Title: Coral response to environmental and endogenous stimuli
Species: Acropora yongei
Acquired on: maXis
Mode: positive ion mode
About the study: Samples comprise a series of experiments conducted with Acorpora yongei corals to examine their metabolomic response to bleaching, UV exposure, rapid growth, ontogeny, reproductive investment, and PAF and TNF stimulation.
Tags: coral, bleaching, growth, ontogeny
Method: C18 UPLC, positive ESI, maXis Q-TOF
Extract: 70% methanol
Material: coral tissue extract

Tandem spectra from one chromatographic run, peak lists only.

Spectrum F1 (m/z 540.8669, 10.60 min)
Major [> 15 %]: 109.101 / 129.989 / 137.061 / 197.974 / 200.952 / 204.179 / 226.950 / 227.963 / 294.949 / 311.934.

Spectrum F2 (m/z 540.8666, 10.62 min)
Major [> 15 %]: 158.962 / 200.953 / 226.950. Minor [≤ 15 %]: 135.004 / 137.137 / 215.975 / 242.932 / 252.881 / 270.970 / 447.899.

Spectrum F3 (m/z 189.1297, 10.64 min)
Major [> 15 %]: 115.062 / 134.097 / 135.099 / 148.105 / 149.118 / 160.088 / 173.109 / 174.110 / 174.126. Minor [≤ 15 %]: 150.124.

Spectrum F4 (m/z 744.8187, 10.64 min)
Major [> 15 %]: 200.950 / 226.952 / 336.925 / 404.915 / 406.957 / 430.909 / 472.901 / 482.991 / 540.876 / 608.891.

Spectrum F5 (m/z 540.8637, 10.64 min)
Major [> 15 %]: 129.984 / 130.987 / 200.951 / 201.950 / 226.954 / 265.966 / 294.929 / 336.925 / 401.918 / 404.905.

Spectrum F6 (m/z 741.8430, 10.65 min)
Major [> 15 %]: 200.951 / 226.948 / 265.961 / 333.949 / 334.007 / 336.928 / 362.917 / 378.297 / 469.922 / 514.883.

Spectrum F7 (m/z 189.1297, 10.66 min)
Major [> 15 %]: 92.057 / 119.061 / 134.096 / 135.100 / 149.122 / 150.121 / 159.090 / 160.101 / 174.111 / 175.129.

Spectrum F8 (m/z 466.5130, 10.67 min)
Major [> 15 %]: 129.986 / 158.965 / 195.102 / 197.973 / 226.952 / 245.171 / 259.119 / 331.160 / 333.202 / 397.262.

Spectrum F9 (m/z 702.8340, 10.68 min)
Major [> 15 %]: 226.952 / 362.927. Minor [≤ 15 %]: 158.964 / 227.956 / 294.939 / 296.948 / 430.916 / 437.175 / 494.588 / 498.904.

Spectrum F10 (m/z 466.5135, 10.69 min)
Major [> 15 %]: 129.987 / 158.963 / 197.970 / 226.958 / 242.289 / 270.319 / 273.075 / 283.161 / 462.034 / 464.220.

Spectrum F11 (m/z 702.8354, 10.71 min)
Major [> 15 %]: 226.949 / 294.938 / 362.926. Minor [≤ 15 %]: 158.960 / 430.910 / 472.910.

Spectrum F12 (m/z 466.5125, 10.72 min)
Major [> 15 %]: 90.977 / 129.984 / 158.973 / 162.935 / 197.975 / 221.973 / 226.947 / 227.953 / 445.130 / 464.302.

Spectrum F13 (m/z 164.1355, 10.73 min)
Major [> 15 %]: 134.096 / 135.104 / 148.112 / 149.118. Minor [≤ 15 %]: 106.062 / 107.071 / 120.081 / 121.083 / 136.107 / 146.095.

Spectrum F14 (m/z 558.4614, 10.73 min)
Major [> 15 %]: 148.933 / 149.015 / 158.962 / 200.953 / 216.921 / 218.921 / 226.949 / 277.166 / 366.892 / 490.319.

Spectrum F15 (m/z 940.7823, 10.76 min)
Major [> 15 %]: 158.967 / 226.952 / 228.952 / 354.260 / 362.922 / 404.922 / 430.903 / 601.140 / 668.848 / 877.857.

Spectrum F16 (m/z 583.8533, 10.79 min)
Major [> 15 %]: 97.045 / 123.079 / 130.989 / 158.961 / 216.917 / 226.948 / 243.931 / 333.948 / 400.112 / 477.326.

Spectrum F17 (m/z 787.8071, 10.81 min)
Major [> 15 %]: 158.948 / 158.962 / 226.948 / 362.926 / 379.910 / 430.913 / 446.901 / 447.902 / 469.923 / 494.562.

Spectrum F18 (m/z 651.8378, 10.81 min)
Major [> 15 %]: 158.964 / 226.949 / 227.956 / 235.162 / 239.121 / 242.925 / 243.918 / 243.942 / 377.201 / 401.932.

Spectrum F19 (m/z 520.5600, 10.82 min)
Major [> 15 %]: 226.948 / 239.155 / 263.231 / 266.288 / 307.141 / 336.944 / 337.215 / 375.314 / 457.398 / 518.565.

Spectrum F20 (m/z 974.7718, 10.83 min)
Major [> 15 %]: 226.949 / 294.940 / 362.924 / 430.911 / 498.902 / 566.890 / 634.880 / 702.855. Minor [≤ 15 %]: 500.903 / 510.305.

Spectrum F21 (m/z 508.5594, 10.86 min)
Major [> 15 %]: 221.106 / 223.096 / 242.291 / 256.278 / 261.125 / 270.315 / 282.276 / 371.157 / 469.378 / 506.566.

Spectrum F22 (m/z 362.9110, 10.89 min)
Major [> 15 %]: 150.127 / 158.963 / 226.955 / 230.062 / 232.060. Minor [≤ 15 %]: 85.942 / 90.979 / 158.986 / 160.967 / 161.051.

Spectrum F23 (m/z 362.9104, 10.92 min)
Major [> 15 %]: 90.977 / 152.087 / 158.962 / 214.048 / 226.949 / 230.058 / 232.053 / 235.131 / 262.147 / 361.259.

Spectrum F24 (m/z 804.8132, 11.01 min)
Major [> 15 %]: 158.959 / 226.951 / 294.936 / 430.911 / 498.892 / 566.882 / 608.887 / 634.867 / 702.849 / 741.148.

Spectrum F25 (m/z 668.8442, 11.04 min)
Major [> 15 %]: 158.965 / 226.950 / 336.932 / 362.923 / 402.946 / 430.910 / 500.907 / 517.452 / 539.415 / 634.875.

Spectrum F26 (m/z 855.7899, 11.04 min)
Major [> 15 %]: 158.959 / 226.947 / 243.945 / 362.926 / 379.910 / 430.909 / 446.873 / 447.896 / 469.956 / 765.784.

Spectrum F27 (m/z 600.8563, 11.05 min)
Major [> 15 %]: 158.964 / 216.939 / 226.946 / 270.974 / 336.924 / 362.922 / 430.906 / 431.909 / 498.885 / 598.452.

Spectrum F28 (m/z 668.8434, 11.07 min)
Major [> 15 %]: 226.948 / 226.978 / 362.921 / 430.910 / 461.025 / 566.888 / 603.566 / 634.879. Minor [≤ 15 %]: 228.949 / 602.456.

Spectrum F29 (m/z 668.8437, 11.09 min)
Major [> 15 %]: 158.960 / 226.950 / 362.927 / 363.936 / 430.916 / 498.901 / 566.884. Minor [≤ 15 %]: 239.162 / 396.903 / 548.829.

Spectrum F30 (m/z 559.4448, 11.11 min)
Major [> 15 %]: 151.970 / 158.964 / 200.954 / 216.928 / 217.117 / 226.951 / 228.951 / 391.310 / 526.323 / 557.453.

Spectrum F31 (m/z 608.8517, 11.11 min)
Major [> 15 %]: 200.953 / 226.951 / 240.198 / 265.965 / 336.927 / 362.919 / 404.911 / 405.941 / 430.913 / 605.475.

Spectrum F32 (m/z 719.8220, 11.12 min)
Major [> 15 %]: 147.069 / 158.987 / 175.996 / 226.951 / 242.921 / 336.924 / 362.931 / 378.913 / 430.921 / 514.903.

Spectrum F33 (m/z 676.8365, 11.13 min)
Major [> 15 %]: 200.951 / 226.951 / 265.959 / 294.971 / 336.926 / 384.926 / 404.909 / 472.906 / 540.915 / 608.887.

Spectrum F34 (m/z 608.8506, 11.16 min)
Major [> 15 %]: 158.961 / 200.950 / 217.113 / 226.950 / 249.919 / 265.960 / 298.931 / 336.926 / 377.975 / 605.447.

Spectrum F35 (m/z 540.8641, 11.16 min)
Major [> 15 %]: 129.985 / 158.963 / 174.935 / 200.952 / 226.947 / 265.967 / 296.232 / 362.914 / 459.306 / 540.860.

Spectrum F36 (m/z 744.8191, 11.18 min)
Major [> 15 %]: 226.951 / 336.928 / 362.922 / 401.934 / 404.910 / 430.913 / 469.918 / 472.902 / 540.893 / 608.867.

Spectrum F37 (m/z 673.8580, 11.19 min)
Major [> 15 %]: 158.964 / 200.951 / 226.955 / 230.927 / 265.968 / 268.932 / 336.929 / 336.963 / 603.505 / 671.545.

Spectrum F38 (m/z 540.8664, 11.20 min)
Major [> 15 %]: 158.968 / 200.951 / 226.951 / 238.929 / 249.226 / 264.265 / 265.971 / 266.286 / 282.280 / 322.131.

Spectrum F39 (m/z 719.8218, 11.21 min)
Major [> 15 %]: 158.964 / 195.066 / 226.948 / 362.919 / 378.906 / 494.586 / 717.510. Minor [≤ 15 %]: 243.936 / 336.910 / 401.936.

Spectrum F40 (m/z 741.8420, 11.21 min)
Major [> 15 %]: 158.963 / 200.949 / 226.949 / 265.963 / 266.967 / 336.928 / 362.929 / 401.934 / 404.909 / 447.900.

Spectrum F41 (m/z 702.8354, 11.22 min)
Major [> 15 %]: 158.979 / 226.973 / 294.969 / 362.963. Minor [≤ 15 %]: 227.976 / 228.977 / 430.960 / 498.953.

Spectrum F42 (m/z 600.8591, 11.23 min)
Major [> 15 %]: 158.982 / 226.974 / 362.961 / 430.953 / 498.948 / 535.511. Minor [≤ 15 %]: 294.964 / 336.957 / 505.065 / 568.410.

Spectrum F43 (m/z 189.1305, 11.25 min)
Major [> 15 %]: 134.109 / 149.133. Minor [≤ 15 %]: 106.918 / 119.077 / 135.116 / 145.089 / 159.105 / 160.116 / 161.125 / 174.148.

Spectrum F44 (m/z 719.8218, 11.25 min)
Major [> 15 %]: 158.978 / 226.972 / 243.961 / 294.963 / 337.235 / 362.968 / 378.965 / 401.951 / 498.956 / 605.950.

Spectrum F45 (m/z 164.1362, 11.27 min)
Major [> 15 %]: 134.096 / 135.104 / 136.108 / 148.112 / 149.120. Minor [≤ 15 %]: 120.084 / 147.103 / 150.122 / 162.053 / 162.129.

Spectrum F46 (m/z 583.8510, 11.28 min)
Major [> 15 %]: 215.046 / 226.951 / 227.960 / 242.923 / 243.938 / 265.970 / 293.207 / 310.925 / 380.240 / 472.908.

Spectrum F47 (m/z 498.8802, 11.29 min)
Major [> 15 %]: 158.964 / 226.952 / 496.571. Minor [≤ 15 %]: 176.978 / 190.057 / 255.932 / 362.931 / 494.354 / 495.570 / 496.715.

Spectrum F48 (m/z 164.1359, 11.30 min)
Major [> 15 %]: 120.081 / 134.097 / 135.104 / 148.110 / 149.121. Minor [≤ 15 %]: 55.971 / 105.061 / 106.066 / 149.084 / 150.119.

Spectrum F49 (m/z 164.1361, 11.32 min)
Major [> 15 %]: 120.081 / 134.096 / 135.103 / 148.114 / 149.120. Minor [≤ 15 %]: 107.075 / 119.089 / 122.088 / 136.105 / 147.107.

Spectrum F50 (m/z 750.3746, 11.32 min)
Major [> 15 %]: 226.952 / 327.094 / 709.383 / 710.377 / 712.382. Minor [≤ 15 %]: 158.963 / 174.934 / 393.292 / 707.096 / 711.382.

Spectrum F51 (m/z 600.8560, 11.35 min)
Major [> 15 %]: 158.963 / 200.952 / 226.951 / 294.931 / 362.931 / 430.911 / 598.392. Minor [≤ 15 %]: 431.928 / 462.876 / 566.881.

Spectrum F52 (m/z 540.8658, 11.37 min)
Major [> 15 %]: 197.979 / 200.951. Minor [≤ 15 %]: 135.005 / 162.938 / 242.941 / 265.967 / 281.073 / 337.929 / 370.208 / 430.907.

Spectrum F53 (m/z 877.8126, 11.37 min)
Major [> 15 %]: 226.950 / 328.892 / 336.926 / 362.926 / 401.933 / 404.915 / 430.917 / 469.930 / 472.904 / 540.882.

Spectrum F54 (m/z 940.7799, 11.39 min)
Major [> 15 %]: 226.953 / 265.968 / 362.920 / 393.307 / 430.912 / 566.878 / 566.917 / 634.884 / 702.861 / 770.855.

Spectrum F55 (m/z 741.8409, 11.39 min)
Major [> 15 %]: 158.971 / 226.953 / 265.959 / 333.952 / 336.924 / 362.927 / 404.918 / 432.938 / 566.893 / 585.918.

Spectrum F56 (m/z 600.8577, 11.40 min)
Major [> 15 %]: 158.964 / 226.951 / 227.958 / 294.941 / 362.921 / 430.915. Minor [≤ 15 %]: 313.093 / 434.887 / 498.904 / 598.530.

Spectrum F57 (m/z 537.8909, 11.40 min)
Major [> 15 %]: 129.988 / 158.961 / 197.972 / 200.952 / 242.929 / 251.092 / 265.964 / 336.923 / 535.323 / 535.497.

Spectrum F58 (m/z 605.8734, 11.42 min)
Major [> 15 %]: 200.971 / 226.975 / 243.960 / 265.987 / 292.162 / 335.201 / 336.951 / 362.955 / 569.405 / 603.452.

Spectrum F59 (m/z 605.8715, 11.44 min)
Major [> 15 %]: 158.995 / 159.992 / 200.994 / 223.177 / 226.995 / 227.999 / 231.108 / 266.016 / 336.998 / 603.559.

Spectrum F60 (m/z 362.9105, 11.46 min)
Major [> 15 %]: 90.988 / 158.980 / 226.978 / 230.082. Minor [≤ 15 %]: 228.037 / 233.081 / 240.078 / 242.084 / 361.213 / 361.277.

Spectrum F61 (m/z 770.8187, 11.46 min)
Major [> 15 %]: 158.980 / 226.975 / 362.964 / 430.960. Minor [≤ 15 %]: 228.977 / 294.970 / 363.969 / 498.950 / 634.919.

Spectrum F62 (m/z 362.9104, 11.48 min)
Major [> 15 %]: 59.962 / 90.973 / 149.118 / 158.963 / 226.949 / 230.062 / 231.058 / 232.056 / 232.111 / 242.048.

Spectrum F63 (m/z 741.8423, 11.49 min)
Major [> 15 %]: 158.967 / 226.950 / 227.950 / 265.960 / 294.934 / 336.926 / 353.205 / 362.925 / 401.936 / 404.913.

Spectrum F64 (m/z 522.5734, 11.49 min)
Major [> 15 %]: 150.127 / 158.956 / 200.948 / 241.272 / 270.309 / 277.166 / 315.089 / 361.026 / 520.574 / 520.661.

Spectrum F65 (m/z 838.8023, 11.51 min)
Major [> 15 %]: 158.966 / 226.950 / 362.925 / 430.912 / 498.898 / 566.900. Minor [≤ 15 %]: 242.234 / 294.935 / 431.912 / 499.892.

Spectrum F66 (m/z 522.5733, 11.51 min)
Major [> 15 %]: 153.053 / 158.962 / 200.950 / 248.086 / 252.874 / 291.155 / 333.240 / 345.145 / 520.262 / 520.574.

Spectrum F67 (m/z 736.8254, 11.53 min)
Major [> 15 %]: 158.964 / 174.937 / 226.951 / 294.947 / 362.929 / 379.919 / 394.886 / 430.910 / 498.911 / 634.882.

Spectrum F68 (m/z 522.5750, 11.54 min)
Major [> 15 %]: 158.963 / 216.919 / 219.058 / 225.075 / 226.952 / 242.292 / 268.298 / 353.191 / 447.374 / 520.580.

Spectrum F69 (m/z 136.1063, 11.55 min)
Major [> 15 %]: 106.065 / 120.081 / 121.089 / 122.091 / 134.095. Minor [≤ 15 %]: 91.058 / 93.075 / 103.055 / 107.071 / 118.064.

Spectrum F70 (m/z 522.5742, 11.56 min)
Major [> 15 %]: 90.976 / 158.968 / 200.960 / 226.947 / 270.318 / 270.977 / 271.324 / 447.277 / 519.584 / 520.572.

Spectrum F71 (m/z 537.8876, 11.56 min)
Major [> 15 %]: 125.132 / 129.988 / 158.966 / 173.073 / 197.974 / 200.952 / 226.949 / 230.935 / 265.964 / 298.129.

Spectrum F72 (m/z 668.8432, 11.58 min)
Major [> 15 %]: 158.963 / 226.950 / 227.952 / 294.937 / 362.923 / 393.301 / 430.908 / 498.894 / 566.872 / 634.883.

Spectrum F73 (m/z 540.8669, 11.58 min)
Major [> 15 %]: 129.987 / 158.961 / 160.112 / 200.951 / 226.950. Minor [≤ 15 %]: 135.002 / 140.959 / 294.932 / 311.948 / 351.207.

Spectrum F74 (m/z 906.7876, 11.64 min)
Major [> 15 %]: 226.950 / 294.937 / 362.925 / 430.911 / 498.900 / 566.890. Minor [≤ 15 %]: 431.915 / 567.902 / 634.869 / 702.862.

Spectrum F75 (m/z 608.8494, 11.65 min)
Major [> 15 %]: 135.005 / 158.963 / 200.950 / 226.951 / 268.953 / 270.976 / 336.928. Minor [≤ 15 %]: 129.986 / 378.909 / 606.530.

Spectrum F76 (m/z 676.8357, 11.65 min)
Major [> 15 %]: 158.963 / 200.954 / 226.947 / 265.965 / 336.925 / 401.931 / 404.910 / 430.915 / 447.904 / 472.900.

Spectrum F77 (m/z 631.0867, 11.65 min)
Major [> 15 %]: 158.964 / 226.951. Minor [≤ 15 %]: 216.923 / 226.995 / 265.954 / 300.110 / 362.928 / 430.907 / 561.471 / 587.514.

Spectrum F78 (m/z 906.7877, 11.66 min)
Major [> 15 %]: 226.950 / 294.941 / 362.926 / 430.913 / 498.900 / 566.888 / 634.880 / 702.864 / 770.873. Minor [≤ 15 %]: 363.927.

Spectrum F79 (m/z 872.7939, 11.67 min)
Major [> 15 %]: 158.967 / 226.950 / 242.923 / 294.940 / 362.925 / 430.912 / 583.904 / 600.852 / 634.899 / 770.861.

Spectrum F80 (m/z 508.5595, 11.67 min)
Major [> 15 %]: 129.989 / 158.960 / 200.955 / 226.950 / 237.102 / 270.319 / 339.157 / 399.120 / 407.252 / 506.545.

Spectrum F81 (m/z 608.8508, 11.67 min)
Major [> 15 %]: 158.964 / 200.952 / 226.949 / 265.958 / 268.952 / 334.954 / 336.928 / 404.915 / 405.916 / 514.880.

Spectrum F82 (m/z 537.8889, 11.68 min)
Major [> 15 %]: 126.056 / 129.987 / 197.970 / 200.952 / 226.951 / 264.124 / 265.959 / 283.281 / 407.192 / 535.603.

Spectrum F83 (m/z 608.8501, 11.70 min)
Major [> 15 %]: 129.988 / 200.953 / 226.947 / 242.927 / 265.961 / 336.929 / 362.931 / 404.910. Minor [≤ 15 %]: 243.942 / 401.945.

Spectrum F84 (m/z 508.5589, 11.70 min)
Major [> 15 %]: 158.974 / 159.966 / 200.956 / 226.950 / 236.992 / 267.115 / 270.309 / 297.099 / 371.985 / 372.158.

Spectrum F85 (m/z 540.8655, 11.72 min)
Major [> 15 %]: 95.085 / 129.989 / 132.990 / 147.995 / 158.967 / 200.951 / 362.940. Minor [≤ 15 %]: 270.979 / 278.209 / 335.021.

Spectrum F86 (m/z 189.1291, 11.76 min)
Major [> 15 %]: 134.097 / 149.121 / 149.148 / 174.130. Minor [≤ 15 %]: 130.065 / 135.098 / 146.087 / 159.088 / 172.109 / 173.110.

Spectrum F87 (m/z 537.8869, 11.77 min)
Major [> 15 %]: 129.989 / 158.964 / 163.926 / 197.975 / 200.952 / 226.953 / 265.968 / 287.943 / 298.906 / 354.891.

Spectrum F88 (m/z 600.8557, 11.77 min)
Major [> 15 %]: 108.987 / 158.968 / 226.953 / 227.965 / 271.128 / 294.943 / 337.160 / 362.927 / 430.916 / 598.398.

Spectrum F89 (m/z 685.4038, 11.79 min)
Major [> 15 %]: 226.949 / 265.967 / 307.190 / 342.881 / 362.934 / 363.199 / 392.943 / 430.928 / 498.901 / 581.284.

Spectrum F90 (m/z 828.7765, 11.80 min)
Major [> 15 %]: 158.973 / 218.923 / 226.951 / 294.933 / 362.925 / 420.887 / 422.880 / 430.914 / 430.940 / 702.884.

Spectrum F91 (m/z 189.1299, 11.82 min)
Major [> 15 %]: 133.090 / 134.097 / 145.076 / 149.122 / 150.127 / 159.088 / 160.110 / 174.116 / 175.117. Minor [≤ 15 %]: 157.069.

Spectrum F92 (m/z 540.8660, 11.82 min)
Major [> 15 %]: 123.049 / 134.998 / 158.968 / 159.963 / 200.953 / 204.994 / 226.953 / 265.959 / 270.978 / 426.296.

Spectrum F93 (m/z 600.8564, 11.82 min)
Major [> 15 %]: 158.967 / 226.951 / 362.929 / 430.916 / 498.900. Minor [≤ 15 %]: 227.959 / 243.946 / 369.890 / 394.994 / 420.893.

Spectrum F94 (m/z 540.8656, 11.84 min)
Major [> 15 %]: 129.990 / 158.968 / 200.952 / 268.967. Minor [≤ 15 %]: 178.137 / 226.952 / 228.237 / 255.185 / 310.924 / 540.867.

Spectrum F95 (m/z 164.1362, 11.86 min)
Major [> 15 %]: 134.097 / 135.105 / 148.113 / 149.119. Minor [≤ 15 %]: 120.083 / 122.101 / 130.065 / 133.090 / 136.109 / 150.124.

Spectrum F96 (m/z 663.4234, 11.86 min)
Major [> 15 %]: 226.950 / 495.269 / 496.267 / 551.327 / 552.330 / 607.393 / 608.396. Minor [≤ 15 %]: 158.964 / 366.906 / 439.203.

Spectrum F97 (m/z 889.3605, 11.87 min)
Major [> 15 %]: 158.963 / 226.952 / 685.438. Minor [≤ 15 %]: 226.218 / 227.951 / 430.916 / 472.910 / 498.905 / 634.882 / 885.804.

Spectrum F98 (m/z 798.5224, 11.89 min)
Major [> 15 %]: 136.113 / 137.116 / 158.967 / 226.952 / 336.931 / 430.910. Minor [≤ 15 %]: 362.932 / 557.884 / 685.432 / 686.472.

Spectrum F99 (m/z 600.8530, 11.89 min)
Major [> 15 %]: 158.965 / 161.130 / 226.950 / 227.961 / 265.954 / 294.928 / 362.924 / 396.912 / 430.914 / 498.910.

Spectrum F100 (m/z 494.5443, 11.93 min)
Major [> 15 %]: 158.964 / 193.081 / 226.952 / 231.059 / 255.124 / 270.319 / 354.100 / 391.208 / 427.285 / 489.265.
